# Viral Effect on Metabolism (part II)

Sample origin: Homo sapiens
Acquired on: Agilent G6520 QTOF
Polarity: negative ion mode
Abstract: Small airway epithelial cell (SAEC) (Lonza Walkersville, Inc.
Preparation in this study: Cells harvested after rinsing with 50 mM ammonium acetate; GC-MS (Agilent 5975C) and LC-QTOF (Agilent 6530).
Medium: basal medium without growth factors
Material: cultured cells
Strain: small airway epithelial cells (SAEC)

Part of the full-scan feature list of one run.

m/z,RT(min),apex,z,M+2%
379.907,23.68,8.0e2,-,-
535.811,23.69,7.8e2,-,-
196.902,23.73,1.3e3,-,-
435.282,23.74,1.3e3,-,-
291.099,23.74,7.4e2,-,-
318.261,23.76,1.1e3,-,-
536.808,23.76,8.4e2,-,-
191.019,23.76,7.9e2,-,-
318.887,23.78,1.6e3,-,-
196.993,23.78,1.1e3,-,-
448.269,23.78,7.6e2,-,-
270.934,23.79,8.2e2,-,-
1062.025,23.79,8.1e2,-,-
461.289,23.81,1.0e3,-,-
280.901,23.81,7.9e2,-,-
908.053,23.83,9.3e2,-,-
304.169,23.83,8.9e2,-,-
409.279,23.83,7.7e2,-,-
167.024,23.84,1.0e3,-,-
176.974,23.84,9.3e2,-,-
263.041,23.84,8.5e2,-,-
325.016,23.84,7.4e2,-,-
272.883,23.86,8.6e2,-,-
272.939,23.86,8.3e2,-,-
116.998,23.88,8.8e2,-,-
214.912,23.89,1.6e3,-,-
442.870,23.91,8.5e2,-,-
119.136,23.91,8.1e2,-,-
196.932,23.91,7.5e2,-,-
216.918,23.91,7.5e2,-,-
263.037,23.93,1.2e3,-,-
432.265,23.93,9.4e2,-,-
122.968,23.94,1.5e3,-,-
253.068,23.94,1.2e3,-,-
365.244,23.94,8.1e2,-,-
450.313,23.98,9.0e2,-,-
609.344,23.99,1.0e3,-,-
345.012,23.99,9.8e2,-,-
255.023,23.99,8.0e2,-,-
175.162,24.01,1.3e3,-,-
441.870,24.01,1.0e3,-,-
297.029,24.01,9.3e2,-,-
351.096,24.01,7.6e2,-,-
293.890,24.03,1.6e3,-,-
122.970,24.03,1.2e3,-,-
276.222,24.03,9.5e2,-,-
391.250,24.03,8.7e2,-,-
520.845,24.03,8.1e2,1,-
123.034,24.03,7.5e2,-,-
241.214,24.04,8.3e2,-,-
196.996,24.06,9.8e2,-,-
197.035,24.08,1.0e3,-,-
271.083,24.08,8.2e2,-,-
272.881,24.08,8.1e2,-,-
459.307,24.09,1.2e3,-,-
448.986,24.09,8.6e2,-,-
461.286,24.11,9.8e2,-,-
254.905,24.13,1.2e3,-,-
364.889,24.13,9.8e2,-,-
176.980,24.13,8.3e2,-,-
272.884,24.13,7.6e2,-,-
271.027,24.14,1.4e3,-,-
168.965,24.14,9.9e2,-,-
365.251,24.14,7.6e2,-,-
432.267,24.16,8.9e2,-,-
253.066,24.18,1.0e3,-,-
204.915,24.18,7.4e2,-,-
294.889,24.19,1.6e3,-,-
114.926,24.19,1.4e3,-,-
330.996,24.19,1.0e3,-,-
441.874,24.19,9.2e2,-,-
380.903,24.21,1.5e3,-,-
535.808,24.21,1.1e3,-,-
416.963,24.21,7.7e2,-,-
196.905,24.23,1.5e3,-,-
121.130,24.24,1.3e3,-,-
286.048,24.24,9.5e2,-,-
591.334,24.26,9.7e2,-,-
579.814,24.26,8.0e2,-,-
253.221,24.26,7.5e2,-,-
195.032,24.28,9.8e2,-,-
304.168,24.28,8.8e2,-,-
272.938,24.28,7.5e2,-,-
364.238,24.29,9.6e2,-,-
254.907,24.31,1.2e3,-,-
312.901,24.31,1.1e3,-,-
337.236,24.31,9.1e2,-,-
255.023,24.31,8.9e2,-,-
216.917,24.34,9.0e2,-,-
379.908,24.34,8.0e2,-,-
195.938,24.36,8.8e2,-,-
171.137,24.38,1.1e3,-,-
132.996,24.38,9.0e2,-,-
241.217,24.39,8.4e2,-,-
325.022,24.39,7.4e2,-,-
205.053,24.41,9.7e2,-,-
416.871,24.41,9.3e2,-,-
167.025,24.43,8.7e2,-,-
389.016,24.46,8.0e2,-,-
473.273,24.48,1.0e3,-,-
